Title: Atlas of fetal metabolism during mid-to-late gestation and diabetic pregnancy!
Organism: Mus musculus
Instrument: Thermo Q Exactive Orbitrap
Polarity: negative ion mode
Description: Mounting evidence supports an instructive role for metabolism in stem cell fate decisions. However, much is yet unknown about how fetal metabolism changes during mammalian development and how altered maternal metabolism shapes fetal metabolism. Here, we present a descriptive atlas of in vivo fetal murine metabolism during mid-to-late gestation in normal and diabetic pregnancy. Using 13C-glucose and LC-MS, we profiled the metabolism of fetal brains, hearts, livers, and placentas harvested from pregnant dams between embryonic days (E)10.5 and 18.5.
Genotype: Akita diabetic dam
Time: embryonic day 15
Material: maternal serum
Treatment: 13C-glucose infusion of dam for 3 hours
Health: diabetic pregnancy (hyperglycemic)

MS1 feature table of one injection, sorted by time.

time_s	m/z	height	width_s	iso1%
208	256.0927	2.7e4	28	-
208	507.9487	2.4e4	19	-
211	182.9357	1.5e5	44	-
211	182.9543	9.0e4	69	-
211	122.0230	7.1e4	50	-
211	177.0389	6.2e4	79	-
211	212.0312	5.6e4	22	-
211	221.0288	5.5e4	47	-
211	212.0095	4.2e4	25	-
211	377.2681	2.3e4	12	-
211	121.0642	1.8e4	25	-
214	402.0117	2.8e5	16	16
214	315.0014	1.7e5	19	-
214	675.2913	4.9e4	22	-
214	153.0177	3.4e4	28	-
214	339.0900	2.6e4	54	-
214	166.0449	2.3e4	25	-
214	140.9764	1.9e4	25	-
217	407.0133	9.3e4	19	-
217	309.0061	5.8e4	19	-
217	371.0352	5.5e4	38	-
217	210.9847	4.4e4	29	-
217	103.0338	4.1e4	69	-
217	202.0707	3.8e4	66	-
217	220.9348	3.3e4	119	-
220	356.0277	5.2e5	25	15
220	189.0025	5.2e5	38	8
220	117.0176	4.0e5	41	8
220	174.0544	2.4e5	38	-
220	145.0489	2.2e5	44	18
220	379.0138	1.7e5	25	23
220	110.9740	7.5e4	29	-
220	298.9121	5.5e4	84	-
220	197.9563	3.1e4	78	-
220	370.9532	2.9e4	25	-
220	401.0075	2.8e4	16	-
220	394.0905	2.6e4	29	-
220	181.1333	2.5e4	13	-
220	172.0390	2.4e4	25	-
220	256.1542	1.9e4	16	-
220	193.0492	1.8e4	13	-
223	130.0493	5.3e5	50	7
223	103.0103	1.6e5	10	-
223	161.0075	1.4e5	38	-
223	164.0007	7.7e4	38	-
223	187.9982	7.0e4	41	-
223	166.0089	3.7e4	25	-
223	167.0154	3.7e4	13	-
223	166.0294	3.6e4	125	-
223	210.0429	2.5e4	32	-
223	166.0070	2.0e4	19	-
223	230.9848	1.6e4	25	-
227	103.0420	9.8e4	34	-
227	147.0645	7.1e4	56	-
227	165.9929	7.1e4	38	-
227	326.1229	6.5e4	63	31
227	166.0235	4.7e4	35	-
227	190.0164	4.4e4	44	-
227	165.9584	3.9e4	35	-
227	215.1274	3.8e4	81	-
227	130.0645	3.5e4	25	-
227	400.0900	2.9e4	26	-
227	103.0133	2.3e4	44	-
227	385.1268	2.2e4	19	-
227	332.1431	2.2e4	35	-
227	197.0570	1.6e4	28	-
230	339.9814	1.9e5	32	9
230	100.0024	1.4e5	31	-
230	72.9915	1.2e5	38	-
230	198.9527	9.8e4	156	-
230	184.9664	6.0e4	91	-
230	120.0108	5.6e4	38	-
230	373.0524	5.1e4	28	-
230	164.0565	3.7e4	50	-
230	293.1423	3.6e4	41	-
230	167.0158	3.4e4	34	-
230	135.9434	3.3e4	247	-
230	417.9585	3.1e4	19	-
230	193.0806	2.8e4	32	-
230	362.9675	1.9e4	19	-
230	226.9526	1.8e4	35	-
233	103.0506	2.0e5	16	-
233	166.0410	6.3e4	35	-
233	164.0943	6.2e4	22	-
233	298.1047	5.8e4	63	-
233	165.9955	5.2e4	60	-
233	179.0100	5.2e4	44	-
233	296.0985	4.9e4	50	-
233	180.0321	3.1e4	69	-
236	196.0270	4.3e5	44	12
236	89.0445	2.7e5	13	-
236	103.0266	2.2e5	47	-
236	147.0434	9.8e4	34	-
236	190.0704	9.2e4	66	-
236	377.1039	5.0e4	38	-
236	166.0386	4.0e4	50	-
236	355.0140	4.0e4	38	-
236	456.0697	3.8e4	28	-
236	235.0712	3.3e4	31	-
236	152.0700	2.3e4	57	-
236	215.0547	2.3e4	44	-
236	288.0453	2.2e4	25	-
236	470.0062	2.0e4	34	-
239	183.0411	3.1e5	53	7
239	92.0411	2.0e5	16	-
239	410.0856	1.8e5	31	22
239	103.0494	1.5e5	35	-
239	292.1389	1.2e5	38	-
239	164.0468	7.5e4	31	-
239	164.0921	5.6e4	38	-
239	103.0453	5.4e4	25	-
239	164.1255	5.0e4	31	-
239	103.0524	5.0e4	44	-
239	177.0752	5.0e4	72	-
239	203.0311	4.8e4	31	-
239	103.0311	4.6e4	38	-
239	256.9182	4.4e4	28	-
239	353.0318	4.3e4	53	-
243	89.0283	3.7e5	25	14
243	199.0363	3.0e5	47	-
243	82.9525	2.2e5	28	-
243	327.0220	1.0e5	22	-
243	200.0596	9.0e4	31	-
243	84.9496	7.9e4	25	-
243	342.0908	7.4e4	44	-
243	329.0379	5.4e4	25	-
243	279.0668	5.3e4	25	-
243	161.0633	5.2e4	50	-
243	182.9444	4.0e4	25	-
243	298.1589	4.0e4	38	-
243	425.1184	3.7e4	28	-
243	392.1363	3.2e4	38	-
243	129.9986	1.9e4	41	-
246	189.0472	5.0e5	28	-
246	92.0089	3.8e5	22	-
246	201.0560	3.4e5	35	21
246	221.0108	3.1e5	9	-
246	189.0538	2.7e5	9	-
246	90.0030	2.1e5	22	-
246	224.0208	1.6e5	9	-
246	91.0060	1.3e5	28	-
246	90.0285	1.2e5	38	-
246	188.0503	1.1e5	25	-
246	412.1013	1.1e5	28	-
246	339.0807	8.6e4	53	-
246	338.0777	8.2e4	47	-
246	185.0120	4.7e4	53	-
246	329.0189	3.3e4	12	-
246	166.9557	3.2e4	63	-
246	267.0586	2.9e4	15	-
246	94.9546	2.8e4	88	-
246	216.0862	2.8e4	41	-
246	427.1104	2.5e4	22	-
246	181.0745	2.5e4	31	-
246	164.0163	2.3e4	19	-
246	265.0429	2.2e4	22	-
246	417.0618	2.0e4	22	-
249	245.0765	4.2e5	38	10
249	181.0255	2.1e5	69	-
249	91.0524	1.7e5	31	-
249	103.0658	1.6e5	28	-
249	193.0605	1.4e5	28	-
249	183.0276	1.3e5	50	-
249	115.0190	7.3e4	31	-
249	93.0337	6.4e4	28	-
249	408.1393	6.4e4	31	-
249	163.0384	5.2e4	41	-
249	377.1403	4.5e4	47	-
249	160.0386	4.4e4	50	-
249	381.2013	4.2e4	177	-
249	224.0815	3.5e4	137	-
249	167.0522	3.1e4	159	-
249	289.9866	3.0e4	18	-
249	220.1455	2.8e4	119	-
249	185.0440	2.7e4	41	-
252	89.0173	5.1e5	25	14
252	90.0355	2.7e5	28	11
252	336.0709	2.6e5	60	-
252	103.0499	1.7e5	25	-
252	239.0387	1.5e5	37	-
252	243.0609	1.0e5	41	-
252	90.0142	7.8e4	28	-
252	232.0861	5.5e4	22	-
252	239.0910	5.4e4	63	-
252	94.0484	5.3e4	31	-
252	236.0925	5.1e4	28	-
252	410.1548	4.6e4	28	-
252	279.0375	4.1e4	25	-
252	359.1231	3.5e4	44	-
252	150.0214	3.4e4	41	-
252	166.1095	2.9e4	78	-
252	138.9398	2.0e4	57	-
255	250.0377	2.3e5	44	16
255	189.0558	2.3e5	25	-
255	233.0824	1.7e5	28	24
255	263.0219	1.3e5	31	-
255	90.0232	1.3e5	25	-
255	338.0353	1.2e5	47	-
255	291.9948	9.6e4	31	-
255	188.0596	7.4e4	28	-
255	237.0888	6.9e4	60	-
255	133.0488	5.7e4	56	-
255	182.9295	5.1e4	75	-
255	166.0760	4.9e4	138	-
255	273.9843	4.3e4	31	-
255	223.0379	4.0e4	28	-
255	317.0157	3.6e4	38	-
255	194.9043	3.5e4	82	-
255	133.0297	3.5e4	25	-
255	312.0710	2.9e4	34	-
255	341.0870	2.9e4	44	-
255	85.0027	2.7e4	206	-
255	158.1252	2.6e4	141	-
258	89.0112	5.1e5	13	13
258	288.9847	3.6e5	34	13
258	270.9743	1.8e5	31	-
258	71.0123	1.6e5	44	-
258	130.0679	1.3e5	22	-
258	89.0094	1.2e5	12	-
258	192.0661	9.1e4	25	-
258	236.0842	8.4e4	37	-
258	92.0275	7.3e4	31	-
258	174.0392	6.3e4	41	-
258	269.9780	5.5e4	28	-
258	74.0230	5.2e4	18	-
258	336.8969	5.0e4	116	-
258	340.0838	4.7e4	37	-
258	225.0865	3.5e4	38	-
258	241.1010	3.5e4	28	-
258	290.9985	2.8e4	16	-
258	117.0353	2.6e4	38	-
258	185.1532	2.5e4	32	-
258	147.0475	2.4e4	16	-
258	145.0124	2.2e4	41	-
261	135.0295	4.8e5	32	8
261	92.0101	2.5e5	25	-
261	92.0297	2.4e5	34	-
261	170.9953	2.3e5	134	-
261	337.0743	1.1e5	53	-
261	92.0200	1.0e5	9	-
261	287.9884	9.4e4	31	-
261	110.0343	7.9e4	38	-
261	122.9659	7.6e4	146	-
261	328.0437	7.4e4	44	-
261	238.0910	6.7e4	41	-
261	190.0594	5.7e4	22	-
261	174.0756	5.6e4	28	-
261	164.0337	5.0e4	41	-
261	142.0855	4.9e4	38	-
261	187.0233	4.7e4	28	-
261	155.0444	4.4e4	19	-
261	374.1551	4.3e4	16	-
261	226.1071	4.0e4	183	-
261	358.0528	3.9e4	50	-
261	208.9330	3.8e4	19	-
261	188.9378	3.6e4	115	-
261	173.9558	3.6e4	25	-
261	238.0422	3.4e4	31	-
261	211.0072	3.3e4	28	-
261	346.1173	3.0e4	19	-
261	232.9231	2.8e4	22	-
261	185.0552	2.8e4	56	-
261	167.0640	2.7e4	44	-
261	154.0492	2.6e4	31	-
261	89.0079	2.6e4	37	-
261	227.0912	2.5e4	85	-
261	149.0542	2.5e4	19	-
261	376.1707	2.3e4	16	-
261	253.0851	2.2e4	97	-
264	172.9563	2.7e5	31	-
264	226.0819	2.4e5	34	-
264	130.1017	1.9e5	19	-
264	115.0020	1.0e5	66	-
264	162.0213	1.0e5	31	-
264	181.0161	8.9e4	22	-
264	230.1132	6.9e4	38	-
264	78.9938	6.2e4	22	-
264	192.9965	5.8e4	28	-
264	118.0493	5.4e4	35	-
264	243.1224	5.4e4	38	-
264	192.0320	5.2e4	28	-
264	157.0116	5.0e4	32	-
264	213.1118	4.2e4	25	-
264	366.9614	4.1e4	28	-
264	130.0934	4.0e4	29	-
264	282.0969	3.8e4	32	-
264	165.0305	3.3e4	35	-
264	375.1578	3.0e4	34	-
264	260.0583	2.6e4	22	-
264	275.9338	2.2e4	38	-
268	193.0702	2.2e5	32	-
268	207.0760	1.8e5	22	-
268	304.0511	1.1e5	22	-
268	276.9303	8.3e4	56	-
268	219.0759	8.2e4	28	-
268	348.0894	7.9e4	29	-
268	184.0599	7.8e4	85	-
268	74.0232	6.7e4	47	-
268	347.1095	5.4e4	28	-
268	184.9865	4.9e4	60	-
268	175.0596	4.5e4	79	-
268	159.0282	4.4e4	50	-
268	343.0617	4.3e4	19	-
268	144.0438	3.9e4	22	-
268	166.0600	3.6e4	25	-
268	217.0510	3.3e4	16	-
268	134.9715	3.2e4	63	-
268	130.0964	3.2e4	47	-
268	245.1380	3.0e4	79	-
268	182.9804	2.6e4	31	-
268	113.0591	2.6e4	29	-
268	257.9234	2.4e4	107	-
271	130.1247	1.7e5	25	-
271	182.9903	1.5e5	29	-
271	301.9991	9.8e4	13	-
271	197.0205	9.7e4	22	-
271	96.9757	9.4e4	258	-
271	270.1007	9.0e4	25	-
271	258.9198	8.6e4	144	-
271	220.0915	6.9e4	32	-
271	154.9456	5.1e4	41	-
271	182.9291	4.9e4	38	-
271	131.0437	4.7e4	31	-
271	291.0392	4.7e4	16	-
271	130.1059	4.7e4	41	-
271	194.0442	4.1e4	25	-
271	151.0054	3.8e4	19	-
271	175.0167	3.7e4	38	-
271	95.0034	3.2e4	169	-
271	128.0496	2.7e4	16	-
271	226.0737	2.6e4	16	-
274	92.0444	2.2e5	38	-
274	160.0962	1.3e5	35	-
274	264.1077	1.3e5	35	-
274	158.1169	1.2e5	35	-
274	130.0907	1.2e5	38	-
274	130.0898	8.8e4	35	-
274	130.0923	4.2e4	32	-
274	133.0504	3.8e4	19	-
274	184.0964	3.1e4	31	-
274	220.1176	2.9e4	25	-
274	249.1483	2.6e4	125	-
274	210.0790	2.0e4	34	-
277	306.0565	2.3e5	28	-
277	217.0815	1.9e5	35	-
277	202.1070	1.6e5	44	-
277	182.9372	1.3e5	53	-
277	308.0721	1.2e5	25	-
277	182.8961	1.1e5	22	-
277	144.9738	6.7e4	66	-
277	218.0849	6.3e4	35	-
277	131.0826	5.6e4	38	-
277	181.0352	5.5e4	28	-
277	150.0156	4.4e4	25	-
277	184.9340	3.9e4	28	-
277	231.0973	2.3e4	22	-
277	160.9478	2.3e4	35	-
277	221.0950	2.2e4	25	-
280	168.0485	1.4e5	299	-
280	310.0954	6.3e4	35	-
280	219.0882	6.1e4	32	-
280	259.0671	4.9e4	19	-
280	101.9792	4.6e4	19	-
280	200.1025	3.6e4	28	-
280	241.1068	3.3e4	65	-
280	200.0509	2.8e4	13	-
280	91.0531	2.5e4	22	-
280	302.0342	2.0e4	16	-
283	89.0312	3.5e5	19	-
283	273.0752	1.7e5	28	-
283	182.9345	1.5e5	16	-
283	130.1006	1.5e5	31	-
283	251.0307	5.5e4	19	-
283	283.1321	5.1e4	25	-
283	236.0510	4.9e4	25	-
283	280.0770	4.3e4	16	-
283	123.9870	3.8e4	22	-
283	341.1184	3.7e4	25	-
283	339.9257	3.5e4	19	-
283	213.0113	3.4e4	19	-
283	182.0296	2.2e4	16	-
286	155.0081	4.9e5	31	-
286	250.0668	3.5e5	25	21
286	130.0690	1.8e5	25	-
286	156.0115	1.6e5	31	-
286	188.0347	8.5e4	22	-
286	300.1187	8.2e4	28	-
286	233.0200	6.4e4	16	-
286	179.0656	6.2e4	25	-
286	278.1232	6.0e4	34	-
286	112.0216	5.6e4	28	-
286	130.0653	5.4e4	41	-
286	157.0149	4.9e4	31	-
286	225.0752	4.3e4	19	-
286	176.0549	4.3e4	31	-
286	94.9688	3.3e4	206	-
286	166.0295	3.3e4	112	-
286	127.0496	3.3e4	25	-
286	191.0843	3.0e4	19	-
286	158.0182	2.9e4	19	-
